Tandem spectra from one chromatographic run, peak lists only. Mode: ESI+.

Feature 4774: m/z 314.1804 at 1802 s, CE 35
strong (>30%): 134.8921 184.0910 296.1817 296.9097
medium (5-30%): 116.9547 165.1130 165.9301 182.9712 268.3323 271.1285 278.9182 286.3364
weak (<5%): 138.0889 233.1802 285.7031 295.0630 299.1266 300.2823

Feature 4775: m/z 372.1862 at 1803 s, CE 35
strong (>30%): 294.9153 354.3312
medium (5-30%): 110.0073 149.9189 164.9268 178.1357 193.0277 222.1853 222.8411 258.2448 259.1346 327.3073 328.2596 337.0760 342.2149 349.0488 353.2662 355.1530

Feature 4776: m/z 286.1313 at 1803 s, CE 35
strong (>30%): 268.1868 268.8916
medium (5-30%): 123.0531 147.0678 153.9668 155.1472 197.0677 211.0277 225.2555 227.0892 242.2089 243.0910 250.0393 250.7784 254.2072 255.2218 257.7677 267.1592

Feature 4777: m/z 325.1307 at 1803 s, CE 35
strong (>30%): 268.1328 269.2466
weak (<5%): 212.1560 307.0674

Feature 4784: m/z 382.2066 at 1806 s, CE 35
strong (>30%): 167.0708 364.3242
medium (5-30%): 121.1042 156.8624 184.9247 233.1472 234.0923 275.3413 279.9380 311.1526 316.2618 322.0498 325.9922 329.1319 336.1275 345.8355 346.6900 363.6889

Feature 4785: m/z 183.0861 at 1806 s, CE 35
strong (>30%): 146.9758 164.9081
medium (5-30%): 128.9134 141.9565
weak (<5%): 98.9105 110.9409 137.0787 155.1042

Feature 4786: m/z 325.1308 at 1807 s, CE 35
strong (>30%): 268.1365
medium (5-30%): 269.2332
weak (<5%): 307.0842

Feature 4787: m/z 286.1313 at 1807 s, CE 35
strong (>30%): 268.2604 269.0020
medium (5-30%): 112.0564 124.0828 155.1176 161.0244 174.1405 175.0326 202.1974 204.8121 225.8710 227.2213 240.2568 243.1962 256.9987 258.0816 271.1320 277.1658

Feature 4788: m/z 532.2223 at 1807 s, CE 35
strong (>30%): 335.0378 352.8007
medium (5-30%): 167.1369 190.8339 281.1269 298.9888 317.1474 351.8273 360.2099 415.1126 416.1406 486.5319 519.4708
weak (<5%): 173.0667 333.7452 354.0347 497.1190 514.0836

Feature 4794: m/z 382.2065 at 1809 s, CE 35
strong (>30%): 167.0028 311.2542 328.2345 329.0075 364.2189
medium (5-30%): 120.8490 149.1693 184.8250 190.9336 203.0157 236.2998 278.0563 321.9580 346.2177 346.9468 361.4184 363.4421 365.1394

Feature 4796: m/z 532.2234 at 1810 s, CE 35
strong (>30%): 352.7130
medium (5-30%): 167.0836 168.0021 281.2698 282.1874 283.0766 299.1057 317.0659 335.2059 497.1359 513.7874 514.9237
weak (<5%): 233.0942 356.1400 397.2604 406.8792 433.3597 510.5684

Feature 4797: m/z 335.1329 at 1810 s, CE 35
strong (>30%): 172.9039 317.0653
medium (5-30%): 126.9571 136.9980 154.9750 191.0340 213.2307 244.9862 289.1274 299.0832
weak (<5%): 108.9217 195.1107 205.0693 270.9415 281.0672 303.0089 307.1011 326.2296

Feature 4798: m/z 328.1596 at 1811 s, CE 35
strong (>30%): 148.8938
medium (5-30%): 133.0331 134.8640 222.0004 246.9046 252.0389 265.0135 268.3034 269.1651 271.2354 283.1239 293.0291 299.3598 311.3564
weak (<5%): 216.0215 234.2791 295.1103 300.2913

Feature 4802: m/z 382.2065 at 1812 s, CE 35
strong (>30%): 167.0698 328.8927
medium (5-30%): 121.0727 149.0840 175.0199 190.9866 203.1660 220.0581 235.0734 236.0751 277.0246 278.2189 311.1873 328.2075 337.0676 345.9786 346.9504 364.1567

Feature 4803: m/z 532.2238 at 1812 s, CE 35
strong (>30%): 334.8322 352.7127
medium (5-30%): 167.0259 281.0284 299.0215 317.0286 351.2664 514.3068
weak (<5%): 168.0256 173.0582 293.0651 339.2229 341.8491 378.2485 388.3618 425.3406 472.2169 523.3538

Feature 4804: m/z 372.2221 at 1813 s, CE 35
strong (>30%): 164.9862
weak (<5%): 132.9942

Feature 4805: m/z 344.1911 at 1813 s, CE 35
strong (>30%): 165.0708 326.7982
medium (5-30%): 326.1562
weak (<5%): 103.0016

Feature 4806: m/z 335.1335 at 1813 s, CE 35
strong (>30%): 172.9510 317.1853
medium (5-30%): 126.8912 136.9410 155.0520 191.0112 281.0448 288.8828 299.0076
weak (<5%): 195.2173 213.0771 215.0364 257.2173 259.1017 260.9695 291.1373 303.0668 316.1049

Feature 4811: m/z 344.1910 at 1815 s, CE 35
strong (>30%): 165.0879
medium (5-30%): 326.0659 326.7675
weak (<5%): 103.0508 325.3021

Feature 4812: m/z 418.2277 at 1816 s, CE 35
strong (>30%): 239.1188
medium (5-30%): 400.7297

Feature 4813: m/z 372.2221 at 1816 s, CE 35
strong (>30%): 165.0207
weak (<5%): 133.0641

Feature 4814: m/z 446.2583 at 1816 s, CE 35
strong (>30%): 239.0869
weak (<5%): 132.9781

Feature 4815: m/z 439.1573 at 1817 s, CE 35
strong (>30%): 277.0947 421.2846
medium (5-30%): 258.0761 265.1766 268.9705 275.1658 290.7731 306.9752 319.3580 376.2638 378.1068 384.7113 390.3341 395.0961 415.0697 415.7272 420.2837 430.1921

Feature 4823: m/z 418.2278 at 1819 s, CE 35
strong (>30%): 239.0763
medium (5-30%): 400.8307

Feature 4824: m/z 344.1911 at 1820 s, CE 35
strong (>30%): 165.1058
medium (5-30%): 326.8327
weak (<5%): 103.0298 326.0221

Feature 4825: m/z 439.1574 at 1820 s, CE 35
strong (>30%): 277.0704 421.2893
medium (5-30%): 187.1456 217.2316 229.2886 241.1143 251.2986 268.2415 269.1727 289.1334 291.1393 317.2884 348.1101 393.1746 395.3626 407.1974 417.1703 430.2377

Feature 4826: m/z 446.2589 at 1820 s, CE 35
strong (>30%): 239.1163
weak (<5%): 133.0544

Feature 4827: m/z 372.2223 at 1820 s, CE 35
strong (>30%): 165.0228
weak (<5%): 133.0037

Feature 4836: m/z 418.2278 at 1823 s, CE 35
strong (>30%): 239.0451
medium (5-30%): 400.9426
weak (<5%): 400.2561

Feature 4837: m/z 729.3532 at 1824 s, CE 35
strong (>30%): 365.0925 405.0532 419.2274 548.7143 566.7688 672.0219 709.9877 711.0137
medium (5-30%): 328.1104 347.1146 492.7285 515.2503 546.8466 567.6588 575.4822 631.1694 679.2109 688.9134

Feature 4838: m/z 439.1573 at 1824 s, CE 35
strong (>30%): 277.1291
medium (5-30%): 219.2176 247.2680 259.1555 276.2046 287.0972 349.1804 363.3206 420.4865 421.2500
weak (<5%): 149.9471 188.9915 213.1482 256.9107 269.2960 278.1149 319.2079 397.8006

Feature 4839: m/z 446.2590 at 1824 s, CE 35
strong (>30%): 239.0960
weak (<5%): 133.0111

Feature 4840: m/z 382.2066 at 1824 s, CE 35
strong (>30%): 329.2177 365.2424
medium (5-30%): 168.1129 205.0266 221.0886 249.0552 253.2461 260.8978 276.9189 293.2018 311.8048 318.9110 335.2743 337.1377 351.3860 352.9950 355.2249 366.1083

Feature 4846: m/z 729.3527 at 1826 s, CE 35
strong (>30%): 364.9921 418.9862 566.6857
medium (5-30%): 260.9555 346.3835 347.2516 359.3314 367.0261 467.1299 476.8988 549.1016 567.3613 622.2543 674.8876 683.1148 697.1891 710.4146 711.1131

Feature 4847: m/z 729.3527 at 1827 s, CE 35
strong (>30%): 366.1752 419.1917 420.2687 567.2347 567.9719
medium (5-30%): 217.1838 347.2319 348.1945 386.6942 399.2039 479.8666 550.0511 558.1477 588.1790 596.7413 624.9440 640.4684 712.4511

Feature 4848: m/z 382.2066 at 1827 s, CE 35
strong (>30%): 221.1858 317.1125 329.7995 337.0722 365.2549
medium (5-30%): 167.0536 171.0938 189.0974 207.0148 215.1259 216.8928 267.0975 291.3529 293.2891 311.2839 318.9741 321.2607 353.1521

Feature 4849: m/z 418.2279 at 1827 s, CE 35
strong (>30%): 239.0942 240.1817
medium (5-30%): 401.2292 401.9045
weak (<5%): 359.0261

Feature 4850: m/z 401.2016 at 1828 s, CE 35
strong (>30%): 340.4086 383.2034
medium (5-30%): 167.1882 221.0016 237.1118 241.0803 250.2654 255.0313 268.3375 290.2427 302.9586 315.2928 317.2545 330.1890 339.2846 355.3390 377.9941 386.2589

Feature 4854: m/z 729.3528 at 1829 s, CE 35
strong (>30%): 418.9891 567.1234 711.3124
medium (5-30%): 300.7646 310.8898 328.9481 364.1417 365.0289 383.2711 415.3547 512.1855 545.4154 563.4248 581.0523 591.1466 599.2570 649.3299 709.6401

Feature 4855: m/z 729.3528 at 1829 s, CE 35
strong (>30%): 420.2090 526.0090 566.8748 567.8625 685.5567
medium (5-30%): 342.3364 365.0665 366.2892 410.4119 424.8126 438.1238 466.3607 520.1403 523.9465 528.0378 597.7266 617.8669 676.1428

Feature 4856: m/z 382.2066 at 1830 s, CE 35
strong (>30%): 365.2442
medium (5-30%): 167.0815 168.0979 171.0069 182.9483 189.0835 221.2515 235.0813 309.1347 316.9885 325.6642 326.3627 328.6765 329.3832 336.9569 340.6768 347.3321 351.2838

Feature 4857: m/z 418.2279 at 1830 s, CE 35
strong (>30%): 239.1782 240.1634
medium (5-30%): 400.9982 401.9129
weak (<5%): 359.3118

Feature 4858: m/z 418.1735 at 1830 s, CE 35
strong (>30%): 239.1115
medium (5-30%): 400.8982

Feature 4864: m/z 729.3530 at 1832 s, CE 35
strong (>30%): 365.0741 568.0047
medium (5-30%): 220.9781 222.1630 228.8674 341.6699 402.1659 407.1499 410.3663 420.3379 466.2725 508.6671 551.3078 592.0019 598.6149 628.3008 652.3423 712.1696

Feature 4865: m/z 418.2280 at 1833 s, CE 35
strong (>30%): 239.1480 240.1846
medium (5-30%): 401.3881 402.0987
weak (<5%): 400.4794

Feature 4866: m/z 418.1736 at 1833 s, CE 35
strong (>30%): 239.0725
medium (5-30%): 400.8405

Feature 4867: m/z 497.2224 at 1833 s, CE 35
strong (>30%): 461.2415 479.2104
medium (5-30%): 191.0903 298.9927 313.3663 329.3151 335.1093 349.2588 411.9443 423.2492 443.0232 480.0313
weak (<5%): 145.0890 315.0815 331.1057 367.3682 386.2661 433.4190

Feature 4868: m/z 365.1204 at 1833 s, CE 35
strong (>30%): 203.0092 347.0814
medium (5-30%): 164.8919 183.1667 221.1149 223.0310 233.1281 243.2642 245.1299 266.7315 275.2041 284.2537 294.1646 305.2394 319.2827 333.8940 356.1718
weak (<5%): 195.9527

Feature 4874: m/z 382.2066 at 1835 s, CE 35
strong (>30%): 306.0746 363.9459 373.3171
medium (5-30%): 158.9207 219.1999 220.0842 235.0524 291.1137 294.0973 300.7963 304.2160 336.2986 340.8422 352.0448 359.2790 365.4208

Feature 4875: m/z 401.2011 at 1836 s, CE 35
strong (>30%): 239.0117 355.1658 383.0609
medium (5-30%): 219.1018 221.1714 261.1407 293.1626 295.3363 304.7639 315.1735 339.0955 341.4052 357.2629

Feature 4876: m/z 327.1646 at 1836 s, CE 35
strong (>30%): 309.2211
medium (5-30%): 133.0430 152.1072 174.8464 176.9385 195.0886 197.2181 215.0291 221.2545 233.1655 251.1432 267.1022 270.1668 281.1404 283.2931 291.0556 308.3210 310.2713

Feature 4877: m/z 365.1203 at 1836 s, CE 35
strong (>30%): 183.1579 276.9874 303.2800 347.3034
medium (5-30%): 182.1332 189.2247 203.0733 215.1515 220.7829 225.2034 235.1952 248.9721 270.2120 283.2295 301.3104 319.1463 321.3322 350.1449

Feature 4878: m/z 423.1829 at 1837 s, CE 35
strong (>30%): 261.1104
weak (<5%): 262.1052

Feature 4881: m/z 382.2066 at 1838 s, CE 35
strong (>30%): 220.0087 294.1113 336.0497 351.3861 354.4147 364.0772 373.3178
medium (5-30%): 121.0680 188.0874 219.2336 278.2155 297.1883 311.1874 313.0706 350.2397

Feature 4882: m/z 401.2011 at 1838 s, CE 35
strong (>30%): 239.2858 243.2733 283.0995 297.0016 340.2239 355.2014 357.4246 373.1830 383.0055
medium (5-30%): 119.0389 137.1488 220.8529 258.9695 269.1439 289.1543 299.0240 365.2275

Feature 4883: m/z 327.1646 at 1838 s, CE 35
strong (>30%): 132.9831 233.0666 251.0029 309.0986
medium (5-30%): 147.0805 152.9672 164.9264 215.2458 221.0685 229.0948 234.2175 248.2863 263.1524 265.1634 267.1591 270.2489 271.1732 283.2694

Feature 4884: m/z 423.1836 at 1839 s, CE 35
strong (>30%): 261.0990
weak (<5%): 262.2050

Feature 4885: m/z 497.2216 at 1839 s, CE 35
strong (>30%): 349.2248 460.9963 479.0974
medium (5-30%): 167.0567 173.2150 234.9666 298.9832 311.0825 312.9803 329.1747 335.2001 347.1257 367.0364 376.7687 407.2885 432.2282 435.1381 443.2986

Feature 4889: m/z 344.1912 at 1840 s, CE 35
strong (>30%): 164.9733
medium (5-30%): 326.8327
weak (<5%): 103.0139 325.9822

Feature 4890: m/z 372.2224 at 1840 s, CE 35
strong (>30%): 165.0852
weak (<5%): 133.0077

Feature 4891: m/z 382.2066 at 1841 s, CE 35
strong (>30%): 219.0192 220.0776 288.0335 315.2888 364.0914
medium (5-30%): 238.2212 258.1543 285.9912 290.2107 336.2909 341.3295 346.2504

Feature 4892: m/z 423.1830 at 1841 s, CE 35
strong (>30%): 261.1109
weak (<5%): 262.1342

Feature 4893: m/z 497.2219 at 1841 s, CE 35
strong (>30%): 335.3089 349.2872 437.2793 443.0590 461.0189 479.2641
medium (5-30%): 167.1449 248.2840 299.0692 309.0279 311.2252 312.9719 331.1933 366.9794 375.1237 407.2274 414.1326 451.0116

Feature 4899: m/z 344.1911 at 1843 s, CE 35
strong (>30%): 164.9749
medium (5-30%): 326.8207
weak (<5%): 103.0115 325.8677

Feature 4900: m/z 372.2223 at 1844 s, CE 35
strong (>30%): 164.9434
weak (<5%): 133.0184

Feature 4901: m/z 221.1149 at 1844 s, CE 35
strong (>30%): 90.8944 203.0078
medium (5-30%): 185.0951
weak (<5%): 72.9530 116.9276 175.1152

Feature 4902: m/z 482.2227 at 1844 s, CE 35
strong (>30%): 465.1990
medium (5-30%): 154.1646 273.1609 319.0749 320.0859 332.7760 335.9847 349.7953 350.9972 392.1868 400.8099 435.3918 464.1464 473.6761
weak (<5%): 190.0043 332.1331 362.0029 402.1429

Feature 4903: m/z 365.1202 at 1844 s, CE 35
strong (>30%): 203.1683 347.1842
medium (5-30%): 158.9129 173.9011 210.0685 233.1222 236.0816 263.0629 274.9110 286.9912 289.1238 290.8705 307.1234 318.9431 324.1484 348.8878 356.1353
weak (<5%): 351.2371

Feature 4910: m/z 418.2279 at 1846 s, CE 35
strong (>30%): 239.0713
medium (5-30%): 400.9158

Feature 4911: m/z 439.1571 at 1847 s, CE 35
strong (>30%): 274.9779 277.1602 421.2434
medium (5-30%): 247.1369 253.1517 258.7963 276.1018 291.1965 303.2287 305.1847 378.1175 380.4538 395.1737 398.9026 403.1284 429.9881
weak (<5%): 229.1122 321.1832

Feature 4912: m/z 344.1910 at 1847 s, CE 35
strong (>30%): 164.9696
medium (5-30%): 326.6985
weak (<5%): 102.9783

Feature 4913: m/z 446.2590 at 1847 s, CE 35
strong (>30%): 239.1255
weak (<5%): 133.0362

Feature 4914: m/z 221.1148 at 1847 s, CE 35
strong (>30%): 90.8630 203.0330
medium (5-30%): 116.9211 185.0560
weak (<5%): 72.9308 175.0345

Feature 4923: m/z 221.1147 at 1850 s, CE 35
strong (>30%): 91.0100 203.0838
medium (5-30%): 185.0734
weak (<5%): 72.9384 116.9698 175.1087

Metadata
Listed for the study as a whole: Petroselinum crispum, blank sample
Acquired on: LTQ-FT (Thermo Fisher Scientific)
Sample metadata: treatment: greenhouse grown, 15N labeled; cultivar: Paramount; tissue: shoot; organism: Petroselinum crispum
Data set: LC-MS analysis of parsley
